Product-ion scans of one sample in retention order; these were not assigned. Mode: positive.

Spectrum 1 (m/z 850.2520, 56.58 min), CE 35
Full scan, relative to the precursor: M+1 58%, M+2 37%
BEGIN PEAKS
831.725 <49>
814.967 <24>
814.198 <100>
804.649 <31>
800.746 <20>
790.395 <30>
789.494 <40>
719.937 <19>
675.637 <18>
617.346 <16>
576.737 <19>
503.514 <21>
502.859 <24>
444.658 <25>
429.001 <17>
354.926 <50>
281.158 <24>
267.089 <16>
END PEAKS

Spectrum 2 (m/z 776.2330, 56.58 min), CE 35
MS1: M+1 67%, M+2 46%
BEGIN PEAKS
759.396 <56>
758.386 <21>
741.470 <100>
731.506 <24>
730.531 <32>
717.794 <50>
716.757 <43>
674.655 <23>
661.221 <21>
545.393 <26>
532.405 <21>
519.462 <29>
504.036 <37>
445.359 <38>
429.856 <23>
282.193 <34>
281.205 <41>
267.008 <20>
END PEAKS

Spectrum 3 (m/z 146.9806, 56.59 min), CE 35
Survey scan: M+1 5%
BEGIN PEAKS
119.078 <2>
105.948 <100>
END PEAKS

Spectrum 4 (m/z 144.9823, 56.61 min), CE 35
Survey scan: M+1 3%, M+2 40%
BEGIN PEAKS
104.954 <3>
103.886 <100>
END PEAKS

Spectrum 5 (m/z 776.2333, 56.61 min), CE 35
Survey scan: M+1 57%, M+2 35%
BEGIN PEAKS
758.616 <37>
757.575 <37>
740.365 <100>
730.407 <21>
717.477 <54>
715.714 <35>
714.950 <32>
687.589 <20>
657.593 <17>
519.069 <17>
503.044 <54>
444.984 <40>
429.144 <36>
370.850 <77>
355.066 <34>
341.113 <25>
281.098 <49>
267.047 <21>
END PEAKS

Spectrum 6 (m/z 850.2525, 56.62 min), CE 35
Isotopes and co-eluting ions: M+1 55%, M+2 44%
BEGIN PEAKS
832.476 <13>
831.343 <18>
814.323 <100>
805.998 <11>
790.658 <14>
789.468 <30>
761.664 <12>
759.453 <10>
703.731 <13>
689.099 <13>
678.438 <12>
575.791 <11>
519.482 <11>
502.382 <14>
444.985 <29>
355.117 <44>
341.099 <14>
281.182 <13>
END PEAKS

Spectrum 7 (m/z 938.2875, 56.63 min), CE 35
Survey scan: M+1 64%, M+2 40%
BEGIN PEAKS
920.294 <17>
919.428 <10>
891.308 <13>
853.136 <14>
849.529 <14>
746.950 <14>
688.465 <10>
641.616 <13>
617.372 <15>
502.969 <12>
444.862 <47>
428.942 <100>
371.059 <60>
355.171 <51>
341.140 <54>
324.916 <17>
281.045 <27>
266.988 <11>
END PEAKS

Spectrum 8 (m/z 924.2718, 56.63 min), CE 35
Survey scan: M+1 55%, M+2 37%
BEGIN PEAKS
905.724 <38>
888.400 <99>
887.354 <29>
873.824 <43>
864.382 <56>
863.550 <28>
856.679 <22>
847.468 <39>
803.663 <25>
693.178 <33>
604.978 <23>
530.775 <26>
503.050 <21>
429.072 <100>
419.363 <21>
371.138 <45>
341.011 <35>
267.138 <24>
END PEAKS

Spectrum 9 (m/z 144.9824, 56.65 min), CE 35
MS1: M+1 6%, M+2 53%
BEGIN PEAKS
103.917 <100>
END PEAKS

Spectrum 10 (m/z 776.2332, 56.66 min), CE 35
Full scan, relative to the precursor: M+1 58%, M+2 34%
BEGIN PEAKS
759.305 <23>
758.574 <48>
757.474 <84>
740.587 <79>
739.927 <36>
729.677 <35>
717.463 <28>
715.635 <45>
701.471 <28>
688.582 <29>
587.557 <22>
518.962 <28>
502.993 <100>
445.051 <40>
428.869 <51>
371.082 <56>
341.146 <39>
281.184 <85>
END PEAKS

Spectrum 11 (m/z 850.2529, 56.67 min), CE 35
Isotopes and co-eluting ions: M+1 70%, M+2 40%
BEGIN PEAKS
832.438 <28>
831.406 <34>
814.394 <67>
813.100 <28>
790.721 <37>
789.490 <32>
760.824 <26>
733.359 <23>
719.677 <25>
643.424 <21>
519.164 <26>
502.986 <28>
444.681 <25>
429.186 <30>
355.057 <100>
341.209 <24>
281.084 <22>
267.058 <28>
END PEAKS

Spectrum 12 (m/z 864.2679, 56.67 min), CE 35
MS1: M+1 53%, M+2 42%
BEGIN PEAKS
845.529 <25>
819.500 <9>
817.909 <15>
814.470 <23>
804.467 <14>
803.468 <28>
673.205 <15>
603.633 <10>
586.337 <11>
502.606 <13>
444.924 <44>
429.143 <28>
371.023 <31>
355.142 <100>
341.147 <24>
281.155 <40>
267.080 <25>
265.197 <9>
END PEAKS

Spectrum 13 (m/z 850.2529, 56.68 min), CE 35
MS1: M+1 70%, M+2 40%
BEGIN PEAKS
832.456 <32>
815.514 <100>
814.646 <34>
790.766 <43>
787.798 <22>
760.866 <21>
753.577 <18>
748.652 <21>
707.278 <18>
577.568 <27>
545.606 <29>
519.881 <28>
461.147 <20>
448.682 <25>
430.107 <19>
356.057 <32>
355.123 <41>
281.240 <30>
END PEAKS

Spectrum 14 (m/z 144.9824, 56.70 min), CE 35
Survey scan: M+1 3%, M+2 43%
BEGIN PEAKS
104.952 <3>
103.906 <100>
END PEAKS

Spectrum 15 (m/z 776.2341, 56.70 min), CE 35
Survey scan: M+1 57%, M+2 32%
BEGIN PEAKS
758.596 <19>
757.629 <48>
740.454 <48>
739.664 <27>
729.431 <13>
716.588 <22>
715.643 <49>
714.992 <22>
713.096 <19>
518.862 <21>
502.951 <100>
445.413 <18>
429.108 <31>
370.934 <33>
355.120 <26>
341.093 <27>
281.075 <41>
267.000 <16>
END PEAKS

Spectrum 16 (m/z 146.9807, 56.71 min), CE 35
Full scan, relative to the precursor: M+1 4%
BEGIN PEAKS
119.024 <4>
105.848 <100>
END PEAKS

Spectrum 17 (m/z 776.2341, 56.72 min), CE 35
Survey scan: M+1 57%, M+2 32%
BEGIN PEAKS
759.682 <44>
758.507 <46>
741.425 <80>
740.549 <27>
733.442 <31>
730.415 <32>
717.605 <96>
716.501 <27>
703.223 <43>
688.057 <37>
675.013 <29>
519.430 <32>
503.801 <100>
502.839 <48>
446.052 <28>
435.139 <40>
372.099 <78>
281.076 <56>
END PEAKS

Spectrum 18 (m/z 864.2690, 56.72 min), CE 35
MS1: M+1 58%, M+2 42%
BEGIN PEAKS
845.493 <14>
818.538 <8>
817.063 <8>
814.770 <11>
806.452 <7>
803.221 <16>
789.677 <7>
645.450 <7>
619.411 <9>
503.021 <18>
444.970 <26>
428.890 <19>
415.272 <8>
371.053 <44>
355.150 <100>
341.089 <19>
281.186 <33>
267.198 <19>
END PEAKS

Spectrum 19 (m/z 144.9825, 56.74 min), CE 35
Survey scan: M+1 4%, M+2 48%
BEGIN PEAKS
105.021 <3>
103.928 <100>
END PEAKS

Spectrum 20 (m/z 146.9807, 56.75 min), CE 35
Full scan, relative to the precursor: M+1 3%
BEGIN PEAKS
119.201 <3>
105.868 <100>
END PEAKS

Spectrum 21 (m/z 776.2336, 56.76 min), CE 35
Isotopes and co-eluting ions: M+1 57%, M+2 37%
BEGIN PEAKS
759.473 <29>
758.456 <42>
757.583 <64>
740.779 <73>
739.911 <98>
729.468 <49>
717.478 <37>
715.609 <96>
713.135 <33>
687.854 <38>
518.487 <38>
502.908 <100>
444.957 <51>
429.101 <47>
371.051 <66>
355.215 <38>
340.993 <34>
280.963 <71>
END PEAKS

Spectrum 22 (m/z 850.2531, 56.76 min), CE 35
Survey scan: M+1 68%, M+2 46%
BEGIN PEAKS
831.931 <45>
814.494 <99>
804.006 <18>
800.443 <16>
790.876 <17>
775.606 <22>
591.416 <12>
589.579 <13>
587.596 <12>
576.531 <26>
502.786 <29>
444.914 <30>
428.967 <48>
371.002 <22>
355.138 <100>
341.129 <23>
281.106 <50>
267.093 <21>
END PEAKS

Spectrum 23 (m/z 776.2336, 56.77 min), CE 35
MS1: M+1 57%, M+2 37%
BEGIN PEAKS
759.391 <27>
758.508 <24>
741.863 <36>
741.220 <66>
731.427 <38>
719.950 <35>
718.714 <28>
717.482 <100>
716.860 <55>
703.521 <41>
689.466 <27>
647.287 <37>
515.809 <28>
503.948 <65>
502.804 <45>
489.699 <36>
435.303 <23>
281.177 <24>
END PEAKS

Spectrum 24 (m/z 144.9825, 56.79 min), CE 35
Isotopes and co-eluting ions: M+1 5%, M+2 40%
BEGIN PEAKS
104.966 <3>
103.922 <100>
END PEAKS

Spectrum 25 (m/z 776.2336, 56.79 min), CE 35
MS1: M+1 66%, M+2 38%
BEGIN PEAKS
758.616 <34>
757.379 <100>
740.897 <29>
740.238 <100>
739.570 <25>
730.208 <27>
729.437 <39>
717.507 <36>
716.510 <46>
715.665 <61>
687.564 <38>
675.343 <29>
547.531 <24>
502.819 <85>
444.953 <55>
429.052 <59>
371.033 <65>
281.019 <69>
END PEAKS

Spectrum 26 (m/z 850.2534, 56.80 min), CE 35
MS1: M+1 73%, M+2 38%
BEGIN PEAKS
832.630 <30>
831.512 <38>
817.595 <33>
814.513 <100>
804.655 <32>
789.511 <41>
775.186 <24>
647.285 <24>
589.174 <22>
561.380 <17>
545.652 <22>
502.965 <45>
428.928 <37>
370.812 <34>
355.141 <79>
325.147 <18>
281.020 <30>
267.121 <21>
END PEAKS

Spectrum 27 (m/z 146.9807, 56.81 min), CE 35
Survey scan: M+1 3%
BEGIN PEAKS
119.090 <3>
105.917 <100>
END PEAKS

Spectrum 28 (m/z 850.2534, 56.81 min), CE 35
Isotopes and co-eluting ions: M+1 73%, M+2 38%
BEGIN PEAKS
833.724 <24>
832.953 <49>
819.359 <24>
815.500 <100>
721.160 <32>
719.330 <43>
577.653 <55>
570.682 <25>
547.408 <26>
517.686 <26>
507.529 <35>
503.065 <30>
441.468 <32>
429.916 <41>
356.127 <50>
355.110 <52>
281.290 <34>
267.156 <35>
END PEAKS

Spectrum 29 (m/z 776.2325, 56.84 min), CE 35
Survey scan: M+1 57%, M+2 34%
BEGIN PEAKS
740.605 <100>
739.838 <25>
729.602 <30>
715.237 <14>
693.834 <11>
688.399 <10>
617.439 <11>
518.790 <18>
502.851 <96>
444.945 <56>
429.085 <53>
371.055 <29>
355.131 <30>
341.064 <27>
281.043 <59>
267.124 <21>
265.202 <10>
250.958 <13>
END PEAKS

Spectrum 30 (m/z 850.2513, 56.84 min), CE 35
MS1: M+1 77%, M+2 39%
BEGIN PEAKS
831.686 <65>
827.033 <26>
814.713 <88>
813.984 <100>
809.149 <36>
805.669 <30>
803.331 <58>
593.706 <49>
576.436 <29>
502.795 <24>
449.194 <23>
444.928 <29>
429.140 <32>
371.161 <23>
355.159 <98>
341.107 <54>
267.085 <29>
251.104 <30>
END PEAKS

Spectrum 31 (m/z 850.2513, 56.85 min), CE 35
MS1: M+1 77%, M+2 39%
BEGIN PEAKS
841.888 <22>
833.122 <54>
832.289 <32>
827.680 <32>
815.629 <100>
814.999 <43>
804.605 <58>
786.451 <20>
783.208 <17>
710.743 <27>
609.306 <16>
579.114 <20>
549.497 <21>
356.229 <41>
355.095 <72>
341.987 <17>
282.144 <22>
266.989 <17>
END PEAKS

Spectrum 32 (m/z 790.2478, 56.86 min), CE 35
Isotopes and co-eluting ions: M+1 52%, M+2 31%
BEGIN PEAKS
772.645 <57>
771.504 <100>
769.665 <12>
767.313 <10>
766.617 <34>
762.613 <11>
757.926 <15>
743.963 <28>
734.115 <14>
661.139 <9>
642.184 <10>
502.843 <14>
428.902 <19>
370.848 <14>
355.069 <18>
341.006 <12>
296.933 <10>
281.121 <23>
END PEAKS

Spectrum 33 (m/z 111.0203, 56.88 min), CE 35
BEGIN PEAKS
108.057 <100>
88.029 <38>
68.959 <11>
END PEAKS

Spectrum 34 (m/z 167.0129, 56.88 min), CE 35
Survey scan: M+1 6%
BEGIN PEAKS
125.967 <100>
END PEAKS

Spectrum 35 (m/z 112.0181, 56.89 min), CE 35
BEGIN PEAKS
100.496 <23>
99.792 <8>
91.563 <100>
90.927 <29>
END PEAKS

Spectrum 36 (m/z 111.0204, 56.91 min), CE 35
BEGIN PEAKS
108.145 <100>
94.043 <4>
71.051 <6>
70.018 <11>
56.985 <3>
END PEAKS

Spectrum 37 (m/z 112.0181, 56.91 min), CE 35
BEGIN PEAKS
100.458 <28>
99.822 <10>
91.568 <100>
90.930 <34>
END PEAKS

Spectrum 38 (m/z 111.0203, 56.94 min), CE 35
BEGIN PEAKS
105.055 <25>
69.037 <100>
END PEAKS

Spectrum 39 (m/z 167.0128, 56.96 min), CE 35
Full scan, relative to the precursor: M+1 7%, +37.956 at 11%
BEGIN PEAKS
155.064 <5>
153.886 <6>
149.053 <4>
146.124 <6>
125.945 <100>
END PEAKS

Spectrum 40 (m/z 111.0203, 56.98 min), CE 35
BEGIN PEAKS
107.964 <44>
107.146 <64>
102.081 <34>
93.127 <80>
71.027 <13>
68.929 <100>
END PEAKS

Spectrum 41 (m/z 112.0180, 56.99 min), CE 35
BEGIN PEAKS
99.877 <100>
70.890 <4>
END PEAKS

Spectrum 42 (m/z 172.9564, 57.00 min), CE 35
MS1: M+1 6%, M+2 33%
BEGIN PEAKS
131.940 <100>
END PEAKS

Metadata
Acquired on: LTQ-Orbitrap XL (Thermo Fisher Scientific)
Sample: blank injection
Study: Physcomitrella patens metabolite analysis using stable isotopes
